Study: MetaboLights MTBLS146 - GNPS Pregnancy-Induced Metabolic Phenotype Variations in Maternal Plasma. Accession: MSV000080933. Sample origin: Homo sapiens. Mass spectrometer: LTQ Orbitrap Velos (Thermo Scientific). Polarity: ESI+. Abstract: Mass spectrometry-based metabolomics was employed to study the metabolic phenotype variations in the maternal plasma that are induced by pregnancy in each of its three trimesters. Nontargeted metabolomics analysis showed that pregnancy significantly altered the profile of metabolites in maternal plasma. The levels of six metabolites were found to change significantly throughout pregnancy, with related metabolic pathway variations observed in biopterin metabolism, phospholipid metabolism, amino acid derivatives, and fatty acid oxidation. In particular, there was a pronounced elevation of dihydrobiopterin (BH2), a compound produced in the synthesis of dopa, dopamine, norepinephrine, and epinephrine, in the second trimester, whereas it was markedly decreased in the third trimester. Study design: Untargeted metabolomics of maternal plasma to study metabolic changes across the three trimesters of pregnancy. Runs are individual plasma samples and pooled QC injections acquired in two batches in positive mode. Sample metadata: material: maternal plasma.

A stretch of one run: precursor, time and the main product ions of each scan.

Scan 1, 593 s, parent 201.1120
	101.0849  4
	111.0663  26
	129.0849  91
	147.0706  6
	155.0383  4
	169.0255  10
	173.1585  7
	183.0867  100

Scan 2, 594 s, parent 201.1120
	101.1089  4
	111.0677  26
	129.0729  95
	147.0909  7
	155.0259  5
	169.0390  11
	173.0759  7
	183.0834  100

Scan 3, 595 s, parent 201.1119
	101.1035  4
	111.0979  28
	129.0822  93
	147.0526  7
	155.0408  4
	169.0141  10
	173.0516  5
	183.0793  100

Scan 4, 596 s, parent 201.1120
	111.0846  28
	129.0504  94
	147.0499  8
	155.0838  4
	169.0106  11
	173.0796  6
	183.0867  100

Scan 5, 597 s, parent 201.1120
	111.1081  27
	129.0831  86
	147.0739  7
	155.1439  4
	169.0295  9
	173.1180  8
	183.1161  100

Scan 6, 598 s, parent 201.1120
	111.0921  26
	129.0894  88
	147.0831  7
	155.0949  5
	169.0320  8
	173.0925  7
	183.1161  100

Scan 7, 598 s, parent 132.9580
	87.0701  11
	88.0497  46
	89.0014  100
	90.0710  5
	101.0346  65
	105.0817  42

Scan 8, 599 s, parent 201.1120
	111.1207  28
	129.0609  94
	147.0968  7
	155.1112  5
	169.0678  11
	171.0223  4
	173.1812  8
	183.1067  100

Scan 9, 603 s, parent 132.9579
	87.0687  15
	88.0291  41
	88.9334  100
	90.1021  5
	101.0142  74
	105.0582  53
	115.0673  6

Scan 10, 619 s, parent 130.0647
	85.1118  15
	87.0257  100
	97.0786  4
	103.1013  11
	116.1132  4

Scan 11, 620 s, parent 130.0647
	74.0416  54
	84.0786  100
	85.1202  10
	86.0538  23
	86.9996  37
	88.1167  19
	103.0862  6
	113.1087  15

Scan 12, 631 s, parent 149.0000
	93.1133  4
	117.0419  24
	121.0070  100
	131.1587  5

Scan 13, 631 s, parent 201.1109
	101.1012  4
	111.0699  28
	129.0784  88
	147.1848  5
	159.1623  4
	169.1281  7
	173.1047  7
	183.0820  100

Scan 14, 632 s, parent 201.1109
	111.0823  28
	129.0813  87
	145.1920  4
	147.1671  6
	159.1594  5
	169.0166  6
	173.1028  7
	183.1020  100

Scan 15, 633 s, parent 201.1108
	101.0649  5
	111.1204  25
	129.0450  78
	147.1053  7
	159.1073  5
	165.0744  4
	169.0879  6
	173.0696  8
	183.0920  100

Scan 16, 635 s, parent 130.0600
	74.1087  8
	84.0942  100
	86.1164  11
	87.0084  16
	98.1287  9
	102.0970  22
	112.0747  24
	113.1047  8

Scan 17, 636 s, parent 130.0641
	84.1122  100
	86.0397  11
	88.0553  12
	101.1190  6
	112.0880  23

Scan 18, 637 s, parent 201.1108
	111.0415  24
	129.0072  89
	147.1438  6
	159.0492  5
	169.1113  8
	173.1867  10
	183.0446  100

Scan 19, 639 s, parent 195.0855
	135.1354  24
	138.1011  38
	139.1768  11
	149.1516  25
	150.1842  12
	151.1722  11
	153.0920  11
	163.0255  100
	167.1530  11
	177.0925  75

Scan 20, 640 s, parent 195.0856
	133.1440  12
	135.1543  28
	138.1578  43
	139.1799  12
	151.0893  10
	153.1083  12
	163.0748  100
	165.0748  14
	167.0990  18
	177.0905  70

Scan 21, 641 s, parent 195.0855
	133.1705  17
	138.1581  29
	139.1756  17
	149.1637  22
	163.0174  100
	165.1063  15
	166.1676  8
	167.1428  14
	177.1411  86
	178.0908  9

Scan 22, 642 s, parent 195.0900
	121.1543  10
	138.1201  27
	149.1844  25
	150.1787  9
	152.1683  10
	163.0610  100
	165.0297  15
	167.1652  13
	177.1307  68
	178.1382  8

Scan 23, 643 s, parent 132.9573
	87.0558  9
	88.1228  7
	89.0515  62
	91.1094  6
	101.0437  52
	105.1129  100

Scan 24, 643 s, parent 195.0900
	133.1281  11
	135.1350  20
	138.0948  20
	139.1309  15
	149.1751  20
	153.1645  11
	163.0540  100
	165.1471  14
	167.1694  12
	177.0795  83

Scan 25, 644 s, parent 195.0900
	135.1246  25
	138.1738  40
	139.1674  21
	149.1577  20
	151.0996  21
	153.1619  15
	163.1116  100
	165.1336  16
	167.1659  13
	177.1026  86

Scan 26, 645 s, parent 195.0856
	135.0959  27
	138.0786  26
	139.1561  16
	150.1020  16
	151.1653  15
	163.0453  100
	165.1320  15
	166.1285  12
	167.1504  14
	177.0931  73

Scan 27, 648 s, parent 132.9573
	86.1053  7
	88.0807  6
	89.0018  59
	101.0314  49
	105.1173  100

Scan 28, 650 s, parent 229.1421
	83.1012  7
	129.1025  41
	147.0809  42
	183.1715  5
	187.1163  7
	193.0959  13
	197.0820  10
	201.0684  5
	211.1249  100
	212.0504  4

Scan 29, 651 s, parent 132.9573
	87.0629  7
	88.0565  6
	88.9696  54
	101.0106  50
	105.0882  100

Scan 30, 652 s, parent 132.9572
	86.1159  4
	87.0430  9
	89.0143  59
	93.1036  5
	101.0438  44
	105.1100  100

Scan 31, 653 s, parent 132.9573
	87.0817  8
	88.1217  5
	88.9765  56
	101.0211  54
	105.1009  100

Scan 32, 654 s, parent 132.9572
	88.9725  46
	101.0312  49
	105.1343  100

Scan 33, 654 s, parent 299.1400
	239.2016  15
	240.1861  18
	254.2242  18
	255.2389  14
	257.2094  16
	271.2354  100
	272.1954  11
	281.2538  10
	282.2213  16
	284.1844  27

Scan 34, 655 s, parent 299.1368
	226.1277  12
	239.1462  17
	240.1444  23
	254.1757  17
	255.1980  17
	257.1712  17
	271.2036  100
	272.2063  11
	282.1712  17
	284.1680  27

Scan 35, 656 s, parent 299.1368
	226.1561  13
	239.1808  19
	240.1931  23
	254.1735  16
	255.2049  17
	257.2404  18
	271.2349  100
	272.2244  12
	282.1967  16
	284.1956  28

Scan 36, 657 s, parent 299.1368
	226.2023  14
	239.1879  18
	240.1768  20
	254.2166  16
	255.2270  17
	257.2137  18
	271.2183  100
	281.2544  10
	282.1949  15
	284.2199  29

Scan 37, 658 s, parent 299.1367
	226.1857  12
	239.1932  19
	240.1989  25
	254.2099  15
	255.2448  16
	257.2272  17
	271.2365  100
	272.2146  12
	282.2318  17
	284.2068  30

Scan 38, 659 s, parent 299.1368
	226.1660  14
	239.2074  18
	240.1878  21
	254.2307  17
	255.2290  17
	257.2299  17
	271.2523  100
	281.2718  14
	282.2156  15
	284.2017  27

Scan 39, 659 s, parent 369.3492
	135.1721  61
	147.1349  59
	161.1674  79
	189.1570  48
	203.1510  51
	233.2452  64
	243.2777  100
	257.3106  56
	259.3085  71
	273.3341  49

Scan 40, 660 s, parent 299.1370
	226.1513  13
	239.1880  19
	240.1928  24
	254.2070  15
	255.2203  20
	257.2334  17
	271.2379  100
	281.2369  15
	282.1970  17
	284.2196  29

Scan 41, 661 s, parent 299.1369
	226.1663  15
	239.1778  21
	240.1823  26
	254.2051  14
	255.2343  22
	257.2245  21
	271.2147  100
	281.2459  19
	282.2166  18
	284.1961  30

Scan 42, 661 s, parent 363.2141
	121.1336  12
	251.2621  10
	267.2806  29
	269.2848  17
	281.2975  17
	291.2973  18
	297.2882  22
	309.3357  61
	327.2922  100
	345.3169  61

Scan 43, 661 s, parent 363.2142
	121.1027  11
	267.2470  27
	269.2496  14
	279.2614  9
	281.2625  14
	291.2664  15
	297.2882  21
	309.2766  59
	327.3124  100
	345.3370  57

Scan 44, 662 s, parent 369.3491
	135.1441  55
	147.1460  54
	161.1660  76
	189.1794  60
	203.1931  54
	215.2200  49
	233.2705  60
	243.2635  100
	257.3222  57
	259.2941  59

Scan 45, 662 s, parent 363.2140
	121.1130  12
	249.2553  9
	267.2860  30
	269.3055  13
	281.2959  16
	291.2738  17
	297.3068  21
	309.3056  63
	327.2835  100
	345.3215  57

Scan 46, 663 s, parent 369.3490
	135.1498  54
	147.1667  56
	161.1722  73
	189.1967  50
	203.1958  45
	215.2165  43
	233.2859  69
	243.2847  100
	257.3137  59
	273.3248  43

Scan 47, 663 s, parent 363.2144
	121.1339  11
	267.2856  28
	269.2921  16
	279.2864  9
	281.2783  17
	291.2971  18
	297.2876  23
	309.3401  64
	327.3179  100
	345.3397  58

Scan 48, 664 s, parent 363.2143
	121.1274  11
	267.2824  26
	269.2743  15
	279.2751  8
	281.2835  16
	291.2879  16
	297.2919  22
	309.3134  61
	327.3232  100
	345.3163  56

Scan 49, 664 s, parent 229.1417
	129.1024  41
	147.0739  54
	187.1572  10
	193.1597  18
	194.1674  8
	197.2330  11
	201.1686  11
	211.1802  100
	212.2610  8
	214.2677  8

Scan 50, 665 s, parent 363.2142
	249.2629  8
	251.1887  9
	267.2592  27
	269.2839  14
	281.2514  14
	291.2959  15
	297.2814  23
	309.2951  56
	327.3256  100
	345.3229  51

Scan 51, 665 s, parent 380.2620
	139.0151  7
	153.0256  5
	167.0371  22
	181.0310  10
	209.1024  19
	210.0710  100
	279.2298  21
	280.2151  30

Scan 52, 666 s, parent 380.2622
	138.9981  7
	153.0034  4
	166.9776  23
	181.0251  9
	209.0425  19
	210.0349  100
	279.1859  21
	280.1830  26

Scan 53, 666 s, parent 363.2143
	121.0945  11
	267.2149  27
	269.2245  16
	279.2290  9
	281.2119  16
	291.2198  17
	297.2396  21
	309.2688  65
	327.2695  100
	345.2398  62

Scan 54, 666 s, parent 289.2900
	88.1035  27
	106.1250  100
	107.1121  7

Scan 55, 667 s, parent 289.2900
	88.0975  24
	106.1267  100
	107.0962  13
	270.3313  19
	271.3166  13

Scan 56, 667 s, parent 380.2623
	139.0004  8
	167.0683  21
	181.0385  10
	209.0815  20
	210.0622  100
	279.2083  20
	280.1918  25

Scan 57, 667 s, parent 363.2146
	121.0821  11
	241.2185  9
	267.2659  26
	269.2615  15
	281.2642  15
	291.2986  17
	297.2991  22
	309.2840  59
	327.2986  100
	345.3209  58

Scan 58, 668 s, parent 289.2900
	88.1486  25
	106.1342  100
	107.1272  11
	270.3840  17
	271.3670  13

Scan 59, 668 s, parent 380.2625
	139.0395  7
	153.0541  4
	167.0600  23
	181.0388  10
	209.0883  20
	210.1014  100
	279.2294  20
	280.2420  27

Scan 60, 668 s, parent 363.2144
	121.0898  10
	267.2534  29
	269.2416  15
	279.2270  8
	281.2459  15
	291.2494  16
	297.2775  20
	309.2764  59
	327.2670  100
	345.2843  58
